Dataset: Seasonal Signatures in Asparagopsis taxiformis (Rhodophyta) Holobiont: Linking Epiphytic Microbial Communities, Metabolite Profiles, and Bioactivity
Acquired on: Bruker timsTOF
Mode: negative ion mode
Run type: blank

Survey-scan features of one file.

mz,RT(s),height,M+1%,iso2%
540.8124,340,1.5e3,-,-
414.8507,340,1.4e3,-,-
467.8319,340,1.2e3,-,-
410.8257,341,1.3e3,-,-
662.7689,348,1.4e3,-,-
520.8157,350,1.6e3,-,-
116.9599,351,1.3e3,-,-
629.7861,351,1.1e3,-,-
528.8043,352,1.4e3,-,-
373.8849,352,1.4e3,-,-
237.0987,356,1.4e3,-,-
142.9964,358,1.5e3,-,-
609.7895,359,1.6e3,-,-
579.8120,363,1.3e3,-,-
467.8344,364,1.4e3,-,-
580.8128,364,1.3e3,-,-
414.8507,364,1.2e3,-,-
478.8284,365,1.3e3,-,-
584.7917,366,1.3e3,-,-
564.7939,369,1.5e3,-,-
559.8164,370,1.4e3,-,-
482.8718,371,1.4e3,-,-
436.8395,372,1.4e3,-,-
520.8167,373,1.3e3,-,-
620.7867,373,1.1e3,-,-
244.8752,374,1.3e3,-,-
160.9497,375,1.6e3,-,-
474.8481,375,1.4e3,-,-
640.7806,382,1.4e3,-,-
294.1795,384,1.2e3,-,-
609.7894,384,1.1e3,-,-
503.8248,386,1.4e3,-,-
662.7710,386,1.2e3,-,-
579.8131,386,1.1e3,-,-
217.0033,388,1.4e3,-,-
450.8234,389,1.5e3,-,-
212.0754,391,1.4e3,-,-
529.1054,393,1.4e3,-,-
436.8388,393,1.3e3,-,-
244.8749,398,1.3e3,-,-
640.7790,402,1.4e3,-,-
579.8131,402,1.3e3,-,-
160.9498,405,1.4e3,-,-
482.8717,406,1.4e3,-,-
640.7810,414,1.2e3,-,-
457.1251,415,1.5e3,-,-
580.8130,415,1.5e3,-,-
351.1614,415,1.2e3,-,-
373.8853,416,1.1e3,-,-
160.9494,422,1.3e3,-,-
474.8485,427,1.4e3,-,-
180.9265,431,1.5e3,-,-
236.1061,437,1.3e3,-,-
355.8740,440,1.3e3,-,-
379.1926,443,1.6e3,-,-
331.2901,444,1.6e3,-,-
261.0601,445,1.1e3,-,-
405.1572,456,1.6e3,-,-
354.8601,460,1.5e3,-,-
251.2020,464,1.6e3,-,-
299.2592,471,1.1e3,-,-
328.8863,473,1.5e3,-,-
144.9652,473,1.2e3,-,-
367.1645,483,1.4e3,-,-
261.0603,490,1.6e3,-,-
248.8957,495,1.4e3,-,-
221.1547,496,1.5e3,-,-
327.2730,503,1.4e3,-,-
221.0676,503,1.2e3,-,-
489.2089,510,1.3e3,-,-
403.2884,514,1.4e3,-,-
134.8947,516,1.4e3,-,-
116.9624,527,1.5e3,-,-
351.2028,527,1.4e3,-,-
431.2450,530,1.3e3,-,-
367.3584,534,1.3e3,-,-
702.3314,535,1.2e3,-,-
517.2903,537,1.5e3,-,-
688.3151,537,1.5e3,-,-
325.2569,537,1.4e3,-,-
495.3673,537,1.3e3,-,-
236.1057,546,1.4e3,-,-
411.1697,548,1.6e3,-,-
411.2914,553,1.1e3,-,-
487.1949,555,1.5e3,-,-
294.1792,562,1.4e3,-,-
489.1914,565,1.6e3,-,-
345.2834,568,1.3e3,-,-
366.2679,570,1.5e3,-,-
470.2882,570,1.4e3,-,-
651.5205,573,1.4e3,-,-
411.1701,576,1.3e3,-,-
236.1057,579,1.3e3,-,-
745.5109,583,1.6e3,-,-
565.2465,585,1.5e3,-,-
347.2996,586,1.2e3,-,-
598.3711,593,1.2e3,-,-
677.2810,594,1.5e3,-,-
496.2825,596,1.6e3,-,-
294.1797,596,1.2e3,-,-
623.2155,600,1.6e3,-,-
410.2664,606,1.2e3,-,-
411.1700,614,1.5e3,-,-
344.2804,617,1.5e3,-,-
495.3152,617,1.1e3,-,-
279.2331,621,1.5e3,-,-
775.5396,626,1.4e3,-,-
732.3306,626,1.4e3,-,-
629.3699,630,1.3e3,-,-
719.4774,632,1.5e3,98,-
410.2665,632,1.5e3,-,-
553.3135,632,1.2e3,-,-
723.4979,632,1.2e3,-,-
525.3550,632,1.1e3,-,-
718.9931,634,1.4e3,-,-
719.6573,634,1.4e3,-,-
719.7134,634,1.4e3,-,-
718.9023,634,1.4e3,-,-
667.3137,634,1.3e3,-,-
721.4995,634,1.2e3,-,-
718.8589,634,1.2e3,-,-
555.3099,636,1.5e3,-,-
973.3856,636,1.5e3,-,-
719.6806,636,1.5e3,-,-
720.5526,638,1.5e3,-,-
670.6055,638,1.3e3,-,-
779.5181,638,1.3e3,-,-
659.3796,640,1.4e3,-,-
757.5256,640,1.4e3,-,-
345.2833,640,1.4e3,-,-
294.1797,641,1.4e3,-,-
797.5553,641,1.2e3,-,-
823.5496,643,1.2e3,-,-
143.1080,645,1.5e3,-,-
135.8948,645,1.3e3,-,-
749.5426,649,1.5e3,-,-
367.3587,649,1.2e3,-,-
419.3020,649,1.2e3,-,-
545.2105,650,1.5e3,-,-
311.2963,650,1.3e3,-,-
297.2438,650,1.3e3,-,-
599.3695,652,1.6e3,-,-
802.5764,652,1.3e3,-,-
691.5220,654,1.6e3,-,-
223.0286,654,1.4e3,-,-
265.1481,654,1.4e3,-,-
115.0766,654,1.4e3,-,-
162.1028,654,1.3e3,-,-
591.4305,655,1.5e3,-,-
902.6925,655,1.3e3,-,-
567.3015,655,1.2e3,-,-
696.6160,657,1.6e3,-,-
171.1393,657,1.6e3,-,-
755.4262,657,1.4e3,-,-
325.1846,657,1.4e3,-,-
655.5070,659,1.5e3,-,-
277.1822,659,1.4e3,-,-
196.8431,659,1.4e3,-,-
725.4571,659,1.4e3,-,-
115.9209,661,1.5e3,-,-
703.2998,661,1.5e3,-,-
345.2832,661,1.4e3,-,-
900.6773,661,1.2e3,-,-
658.3371,661,1.2e3,-,-
172.8434,661,1.2e3,-,-
757.5263,661,1.1e3,-,-
537.3514,662,1.5e3,-,-
311.1697,662,1.4e3,-,-
890.6497,662,1.3e3,-,-
606.4484,662,1.2e3,-,-
747.5435,664,1.6e3,-,-
381.3740,664,1.3e3,-,-
774.6358,665,1.5e3,-,-
854.6731,665,1.5e3,-,-
843.6214,665,1.4e3,-,-
655.5520,666,1.4e3,-,-
814.5782,667,1.4e3,-,-
1135.5663,668,1.6e3,-,-
886.7005,668,1.5e3,-,-
872.6829,669,1.6e3,-,-
297.0476,669,1.5e3,-,-
768.5671,669,1.1e3,-,-
359.0140,675,1.6e3,-,-
420.1533,678,1.3e3,-,-
456.2703,681,1.4e3,-,-
536.2961,684,1.6e3,-,-
298.2398,688,1.4e3,-,-
115.9208,692,1.4e3,-,-
150.8870,694,1.4e3,-,-
314.8937,694,1.3e3,-,-
290.9043,697,1.4e3,-,-
160.9351,700,1.4e3,-,-
382.8427,702,1.4e3,-,-
256.9230,702,1.4e3,-,-
356.8490,703,1.5e3,-,-
525.2121,703,1.3e3,-,-
436.8216,703,1.3e3,-,-
261.0602,705,1.2e3,-,-
136.9691,705,1.2e3,-,-
302.8650,708,1.4e3,-,-
